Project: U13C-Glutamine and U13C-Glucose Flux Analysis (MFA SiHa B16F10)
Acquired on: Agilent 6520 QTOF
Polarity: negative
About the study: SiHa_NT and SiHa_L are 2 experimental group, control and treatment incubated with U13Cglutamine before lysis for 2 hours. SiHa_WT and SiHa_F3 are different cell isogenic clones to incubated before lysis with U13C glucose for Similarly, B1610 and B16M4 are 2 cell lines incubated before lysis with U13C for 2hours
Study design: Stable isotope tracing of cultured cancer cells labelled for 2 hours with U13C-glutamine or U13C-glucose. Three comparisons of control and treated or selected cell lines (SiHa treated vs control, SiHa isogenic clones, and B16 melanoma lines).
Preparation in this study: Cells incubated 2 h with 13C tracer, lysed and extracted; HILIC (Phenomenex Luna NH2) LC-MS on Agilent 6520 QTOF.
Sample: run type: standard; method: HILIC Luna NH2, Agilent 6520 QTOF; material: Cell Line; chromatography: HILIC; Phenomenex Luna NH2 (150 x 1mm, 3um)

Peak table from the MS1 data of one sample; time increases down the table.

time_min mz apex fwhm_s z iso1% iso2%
3.55 215.032 1.4e3 17 - - -
3.55 258.920 1.2e3 9 - - -
3.55 338.158 1.0e3 10 - - -
3.55 386.818 7.9e2 109 - - -
3.57 225.079 8.3e2 32 - - -
3.57 312.300 7.7e2 14 - - -
3.58 326.030 1.2e3 17 - - -
3.58 138.019 8.7e2 20 - - -
3.60 177.040 1.6e3 56 - - -
3.60 315.041 8.0e2 20 - - -
3.62 149.046 8.7e2 26 - - -
3.65 198.066 1.2e3 24 - - -
3.65 442.138 9.1e2 33 - - -
3.67 272.086 1.2e3 15 - - -
3.68 325.033 8.9e2 17 - - -
3.70 135.049 1.9e3 25 - - -
3.70 281.248 1.6e3 20 - - -
3.70 198.069 1.3e3 11 - - -
3.70 367.241 9.7e2 26 - - -
3.70 263.053 9.7e2 12 - - -
3.72 297.274 8.1e2 18 - - -
3.73 253.021 8.4e2 24 - - -
3.73 339.325 7.6e2 17 - - -
3.75 171.138 1.2e3 29 - - -
3.75 393.292 8.2e2 22 - - -
3.77 253.018 8.9e2 11 - - -
3.77 393.286 8.8e2 22 - - -
3.78 177.042 1.2e3 38 - - -
3.78 353.135 8.4e2 16 - - -
3.78 205.159 7.8e2 14 - - -
3.82 113.025 1.1e3 59 - - -
3.82 215.033 1.1e3 29 - - -
3.82 253.216 1.0e3 16 - - -
3.82 407.153 8.1e2 11 - - -
3.83 118.980 8.6e2 15 - - -
3.83 466.164 8.0e2 10 - - -
3.87 119.976 8.0e2 7 - - -
3.88 191.056 1.2e3 66 - - -
3.88 315.044 8.6e2 8 - - -
3.88 217.046 8.4e2 11 - - -
3.88 131.034 7.8e2 32 - - -
3.90 257.240 1.2e3 8 - - -
3.90 285.045 1.2e3 16 - - -
3.90 253.022 8.7e2 6 - - -
3.92 149.044 1.3e3 22 - - -
3.93 465.156 1.8e3 25 - - -
3.93 468.995 1.2e3 53 - - -
3.95 192.070 9.9e2 8 - - -
3.97 430.127 1.1e3 12 - - -
3.97 297.245 9.4e2 16 - - -
3.98 176.984 1.1e3 27 - - -
4.00 325.033 7.8e2 22 - - -
4.00 507.109 7.6e2 16 - - -
4.02 465.164 1.6e3 7 - - -
4.03 228.205 1.3e3 19 - - -
4.03 71.014 9.7e2 30 - - -
4.03 212.079 8.9e2 15 - - -
4.05 435.084 2.0e3 7 - - -
4.05 326.029 1.7e3 13 - - -
4.05 329.092 1.4e3 4 - - -
4.07 143.036 1.1e3 21 - - -
4.07 242.076 9.5e2 12 - - -
4.07 531.102 8.8e2 24 - - -
4.10 192.067 8.7e2 8 - - -
4.12 609.077 1.3e3 62 - - -
4.12 430.133 1.1e3 35 - - -
4.12 409.220 1.1e3 7 - - -
4.15 210.070 1.2e3 23 - - -
4.15 388.814 7.9e2 59 - - -
4.17 332.269 1.3e3 118 - - -
4.17 939.993 7.6e2 10 - - -
4.18 395.190 9.0e2 13 - - -
4.18 393.289 7.6e2 31 - - -
4.20 248.044 2.1e3 71 - - -
4.20 211.130 1.3e3 25 - - -
4.20 315.041 1.1e3 33 - - -
4.22 270.208 1.6e3 21 - - -
4.22 349.018 8.4e2 26 - - -
4.23 233.045 1.1e3 13 - - -
4.23 430.129 1.0e3 32 - - -
4.23 311.203 8.6e2 6 - - -
4.28 389.310 1.5e3 28 1 41 -
4.30 389.306 1.4e3 14 - - -
4.32 211.077 2.1e3 114 - - -
4.32 297.184 9.0e2 10 - - -
4.33 263.005 1.1e3 26 - - -
4.33 286.099 1.0e3 19 - - -
4.33 407.160 7.8e2 8 - - -
4.35 326.030 1.0e3 19 - - -
4.43 248.044 2.0e3 15 - - -
4.45 393.018 1.7e3 47 - - -
4.45 285.184 1.0e3 5 - - -
4.45 418.081 8.7e2 7 - - -
4.45 210.929 7.7e2 17 - - -
4.47 293.175 1.4e3 23 - - -
4.47 212.076 9.1e2 26 - - -
4.48 465.158 1.7e3 13 - - -
4.48 314.040 1.3e3 29 - - -
4.48 267.157 1.2e3 42 - - -
4.50 377.086 8.3e2 29 - - -
4.52 275.106 1.5e3 122 - - -
4.55 291.095 9.6e2 10 - - -
4.57 292.891 1.3e3 28 - - -
4.57 313.190 1.2e3 8 - - -
4.57 435.089 7.9e2 19 - - -
4.58 727.992 8.0e2 60 - - -
4.60 274.054 8.2e2 5 - - -
4.62 468.993 1.7e3 56 1 27 -
4.62 326.032 8.4e2 6 - - -
4.65 173.116 7.6e2 27 - - -
4.67 465.154 1.7e3 7 - - -
4.67 198.955 1.1e3 21 - - -
4.68 393.018 1.2e3 22 - - -
4.68 345.096 9.0e2 9 - - -
4.70 318.148 8.3e2 75 - - -
4.72 199.006 1.1e3 20 - - -
4.72 261.058 1.0e3 31 - - -
4.72 185.028 9.9e2 19 - - -
4.73 389.308 1.6e3 189 - - -
4.73 442.138 1.0e3 42 - - -
4.75 150.042 2.1e3 31 - - -
4.75 253.019 1.4e3 42 - - -
4.75 199.168 1.1e3 8 - - -
4.75 121.031 9.3e2 10 - - -
4.75 241.216 9.3e2 21 - - -
4.77 176.983 1.3e3 52 - - -
4.78 126.953 1.3e3 16 - - -
4.80 312.042 1.0e3 22 - - -
4.80 135.971 8.2e2 21 - - -
4.80 1030.011 7.7e2 60 - - -
4.82 211.075 1.8e3 15 - - -
4.82 286.099 9.1e2 36 - - -
4.85 325.030 1.2e3 41 - - -
4.85 134.973 9.0e2 33 - - -
4.87 212.076 1.0e3 51 - - -
4.87 272.098 9.5e2 10 - - -
4.87 691.974 8.6e2 35 - - -
4.87 967.997 8.5e2 10 - - -
4.87 115.075 8.5e2 41 - - -
4.87 409.240 8.2e2 16 - - -
4.87 393.288 7.8e2 88 - - -
4.90 267.152 8.0e2 6 - - -
4.92 253.021 1.1e3 24 - - -
4.92 205.159 7.8e2 69 - - -
4.93 418.081 1.1e3 20 - - -
4.95 289.060 1.9e3 65 - - -
4.95 435.083 1.0e3 66 - - -
4.98 192.070 1.2e3 123 - - -
4.98 176.928 7.7e2 91 - - -
4.98 352.856 7.6e2 102 - - -
5.00 199.169 1.1e3 37 - - -
5.00 272.101 9.9e2 7 - - -
5.00 207.011 7.8e2 10 - - -
5.02 327.028 9.1e2 16 - - -
5.03 390.018 1.5e3 9 - - -
5.03 326.030 1.3e3 52 - - -
5.03 367.242 1.0e3 62 - - -
5.07 290.060 8.0e2 36 - - -
5.08 249.034 2.1e3 12 - - -
5.08 289.056 2.0e3 12 - - -
5.08 285.046 1.3e3 23 - - -
5.08 274.051 8.6e2 10 - - -
5.12 263.104 7.6e2 15 - - -
5.13 465.160 1.6e3 33 - - -
5.13 468.992 9.1e2 28 - - -
5.15 325.028 1.8e3 22 - - -
5.15 958.963 8.2e2 7 - - -
5.17 468.997 9.2e2 18 - - -
5.17 335.899 7.6e2 31 - - -
5.20 174.058 1.1e3 117 - - -
5.20 291.101 1.0e3 34 - - -
5.20 334.141 1.0e3 50 - - -
5.22 275.106 2.0e3 224 - - -
5.22 286.911 1.8e3 58 - - -
5.22 227.126 1.0e3 32 - - -
5.22 386.815 7.8e2 34 - - -
5.23 210.931 1.8e3 50 - - -
5.23 442.136 1.0e3 28 - - -
5.23 274.055 9.6e2 8 - - -
5.23 288.906 7.7e2 10 - - -
5.25 186.972 9.8e2 35 - - -
5.25 233.922 9.7e2 9 - - -
5.25 248.046 7.9e2 23 - - -
5.28 286.101 1.1e3 36 - - -
5.28 329.092 1.1e3 22 - - -
5.28 390.021 1.0e3 18 - - -
5.28 635.209 7.9e2 34 - - -
5.30 263.004 1.4e3 59 - - -
5.32 377.085 1.6e3 50 - - -
5.32 325.026 1.1e3 5 - - -
5.32 261.056 1.0e3 18 - - -
5.32 272.101 9.8e2 22 - - -
5.33 174.058 1.3e3 88 - - -
5.33 288.910 8.1e2 10 - - -
5.35 261.061 8.5e2 14 - - -
5.35 345.091 7.8e2 12 - - -
5.37 325.030 1.0e3 12 - - -
5.37 345.103 8.8e2 8 - - -
5.38 194.937 2.0e3 170 - - -
5.38 202.052 8.1e2 18 - - -
5.45 291.103 8.6e2 7 - - -
5.47 212.074 8.0e2 14 - - -
5.48 253.018 1.3e3 39 - - -
5.50 227.201 1.7e3 66 - - -
5.50 958.972 8.1e2 58 - - -
5.52 61.989 1.7e3 21 - - -
5.53 186.973 8.8e2 58 - - -
5.55 291.098 7.6e2 8 - - -
5.57 115.078 8.5e2 16 - - -
5.58 256.235 7.8e2 64 - - -
5.60 135.031 1.9e3 27 - - -
5.62 134.973 1.0e3 20 - - -
5.63 129.091 1.0e3 45 - - -
5.67 263.104 8.9e2 30 - - -
5.73 334.143 7.9e2 17 - - -
5.77 418.077 8.6e2 46 - - -
5.77 313.037 8.3e2 11 - - -
5.78 407.156 9.3e2 45 - - -
5.80 465.167 1.6e3 29 - - -
5.93 326.029 9.3e2 7 - - -
5.97 326.034 1.0e3 12 - - -
5.97 337.897 8.3e2 33 - - -
5.98 291.096 8.5e2 19 - - -
5.98 202.051 8.1e2 35 - - -
6.00 177.043 1.6e3 13 - - -
6.02 199.170 8.8e2 53 - - -
6.03 345.098 8.2e2 9 - - -
6.05 286.911 1.7e3 32 - - -
6.07 263.005 1.3e3 11 - - -
6.10 288.907 8.7e2 10 - - -
6.12 274.053 8.6e2 34 - - -
6.13 249.030 2.0e3 10 - - -
6.15 261.058 9.1e2 29 - - -
6.17 465.163 1.7e3 8 - - -
6.17 248.046 9.3e2 5 - - -
6.18 1176.231 1.6e3 6 - - -
6.18 284.266 8.4e2 14 - - -
6.18 241.213 8.4e2 12 - - -
6.18 407.158 8.3e2 16 - - -
6.18 855.979 8.0e2 10 - - -
6.25 318.147 8.9e2 31 - - -
6.28 177.041 1.7e3 129 - - -
6.28 329.092 1.1e3 6 - - -
6.30 352.855 9.3e2 37 - - -
6.30 272.102 8.6e2 12 - - -
6.32 210.930 1.9e3 118 - - -
6.32 254.958 7.9e2 39 - - -
6.35 345.096 8.3e2 9 - - -
6.35 388.816 8.2e2 88 - - -
6.38 253.020 1.1e3 29 - - -
6.42 435.082 1.1e3 66 - - -
6.42 691.975 8.8e2 89 - - -
6.42 192.067 8.2e2 9 - - -
6.43 286.101 1.0e3 68 - - -
6.47 326.031 1.1e3 50 - - -
6.47 442.135 1.1e3 61 - - -
6.52 258.919 1.7e3 30 - - -
6.53 465.164 1.7e3 16 1 48 -
6.53 272.102 1.1e3 92 - - -
6.58 261.058 9.9e2 8 - - -
6.58 274.053 8.1e2 10 - - -
6.62 227.199 1.3e3 26 - - -
6.63 635.207 8.8e2 36 - - -
6.65 176.928 8.3e2 30 - - -
6.67 233.923 9.0e2 45 - - -
6.67 237.090 8.1e2 53 - - -
6.68 249.030 2.1e3 27 - - -
6.68 285.046 1.4e3 39 - - -
6.68 334.144 8.2e2 37 - - -
6.70 325.029 1.5e3 70 - - -
6.70 156.947 1.4e3 99 - - -
6.70 253.021 1.3e3 15 - - -
6.70 418.077 7.9e2 25 - - -
6.72 205.159 8.1e2 35 - - -
6.75 465.165 2.0e3 17 - - -
6.77 227.202 1.3e3 13 - - -
6.77 261.059 8.0e2 7 - - -
6.78 291.101 9.0e2 18 - - -
6.82 635.210 8.2e2 20 - - -
6.85 98.952 9.6e2 27 - - -
6.88 155.952 1.3e3 19 - - -
6.88 435.079 1.1e3 9 - - -
6.88 174.058 1.1e3 36 - - -
6.90 194.938 2.0e3 18 - - -
6.90 288.911 8.5e2 15 - - -
6.90 409.238 7.9e2 16 - - -
6.90 138.020 7.6e2 5 - - -
6.93 396.864 9.4e2 34 - - -
6.98 243.179 1.5e3 39 - - -
6.98 391.018 1.1e3 66 - - -
6.98 176.929 8.0e2 17 - - -
6.98 286.105 7.9e2 8 - - -
7.00 210.927 1.8e3 9 - - -
7.00 442.135 1.1e3 40 - - -
7.00 241.217 7.6e2 29 - - -
7.03 233.048 1.5e3 10 - - -
7.05 199.169 9.1e2 28 - - -
7.05 393.287 9.0e2 48 - - -
7.07 285.046 1.6e3 20 - - -
7.07 266.151 1.1e3 95 - - -
7.08 263.006 1.6e3 31 - - -
7.12 115.078 9.1e2 6 - - -
7.12 407.156 8.5e2 64 - - -
7.13 345.089 9.0e2 6 - - -
7.15 253.019 1.3e3 56 - - -
7.15 337.897 1.1e3 87 - - -
7.18 327.027 8.1e2 41 - - -
7.22 967.999 1.0e3 52 - - -
7.22 354.854 8.6e2 11 - - -
7.22 277.116 8.3e2 8 - - -
7.22 241.214 7.6e2 7 - - -
7.23 958.967 1.1e3 13 - - -
7.23 290.062 8.0e2 43 - - -
7.25 880.022 1.3e3 73 - - -
7.27 465.162 1.8e3 21 - - -
7.28 249.033 1.9e3 7 - - -
7.28 263.006 1.4e3 22 - - -
7.28 143.106 1.3e3 14 - - -
7.28 198.956 7.7e2 9 - - -
7.30 325.031 1.4e3 31 - - -
7.32 356.994 1.2e3 97 - - -
7.33 338.897 1.0e3 60 - - -
7.35 332.270 1.3e3 126 - - -
7.35 176.929 8.8e2 17 - - -
7.37 115.076 8.7e2 58 - - -
7.38 335.901 1.3e3 112 - - -
7.38 212.076 1.2e3 101 - - -
7.38 409.234 8.2e2 34 - - -
7.38 274.053 7.7e2 11 - - -
7.40 396.863 1.1e3 27 - - -
7.42 285.046 1.7e3 5 - - -
7.42 727.991 8.9e2 100 - - -
7.43 289.061 2.0e3 91 - - -
7.43 209.065 1.1e3 17 - - -
7.43 442.137 9.8e2 6 - - -
7.43 940.000 9.0e2 87 - - -
7.43 319.144 8.2e2 47 - - -
7.45 272.099 1.2e3 10 - - -
7.45 209.068 1.2e3 34 - - -
7.47 292.890 1.5e3 139 - - -
7.48 254.903 9.6e2 21 - - -
7.48 254.955 9.4e2 24 - - -
7.48 352.854 8.9e2 6 - - -
7.50 418.081 8.4e2 13 - - -
7.50 292.985 7.8e2 11 - - -
7.53 146.027 1.7e3 160 - - -
7.53 235.181 1.4e3 141 - - -
7.53 186.973 1.2e3 127 - - -
7.53 386.816 9.1e2 117 - - -
7.53 277.117 7.9e2 28 - - -
7.55 291.100 1.0e3 57 - - -
7.55 254.897 9.4e2 10 - - -
7.55 409.240 8.1e2 30 - - -
7.58 284.268 8.4e2 40 - - -
7.58 338.894 7.6e2 22 - - -
7.60 968.001 1.2e3 40 - - -
7.62 211.078 1.7e3 12 - - -
7.65 227.201 1.6e3 182 - - -
7.67 599.232 1.4e3 137 - - -
7.68 225.080 9.4e2 34 - - -
7.68 276.101 8.3e2 10 - - -
7.72 174.059 1.4e3 71 - - -
7.72 187.096 8.1e2 14 - - -
7.73 958.971 1.2e3 65 - - -
7.73 235.178 1.1e3 10 - - -
7.73 237.017 9.9e2 13 - - -
7.73 1002.924 8.6e2 57 - - -
7.77 286.101 9.5e2 34 - - -
7.77 204.052 7.9e2 8 - - -
7.78 289.065 1.8e3 10 - - -
7.78 325.032 1.2e3 16 - - -
7.78 241.217 9.1e2 43 - - -
7.78 254.907 8.7e2 10 - - -
7.80 389.308 1.5e3 92 - - -
7.80 253.019 1.4e3 29 - - -
7.80 338.897 9.4e2 30 - - -
7.82 396.864 9.8e2 44 - - -
7.83 235.181 1.3e3 97 - - -
7.83 237.094 8.7e2 5 - - -
7.85 177.041 2.0e3 107 - - -
7.85 199.170 9.7e2 33 - - -
7.85 352.856 7.6e2 11 - - -
7.87 332.269 1.1e3 48 - - -
7.88 233.046 2.0e3 17 - - -
7.88 465.165 1.7e3 6 1 43 -
7.88 209.064 1.4e3 7 - - -
7.88 318.148 9.5e2 100 - - -
7.93 156.947 1.5e3 33 - - -
7.95 285.045 1.4e3 31 - - -
7.95 202.053 7.7e2 98 - - -
7.97 263.003 1.5e3 12 - - -
7.97 152.003 1.2e3 14 - - -
7.97 435.084 9.4e2 14 - - -
7.97 329.097 7.8e2 9 - - -
7.98 261.057 1.6e3 46 - - -
7.98 263.006 1.5e3 55 - - -
8.02 274.053 7.8e2 25 - - -
8.03 272.102 9.6e2 88 - - -
8.05 120.038 2.0e3 142 - - -
8.05 211.076 1.7e3 51 - - -
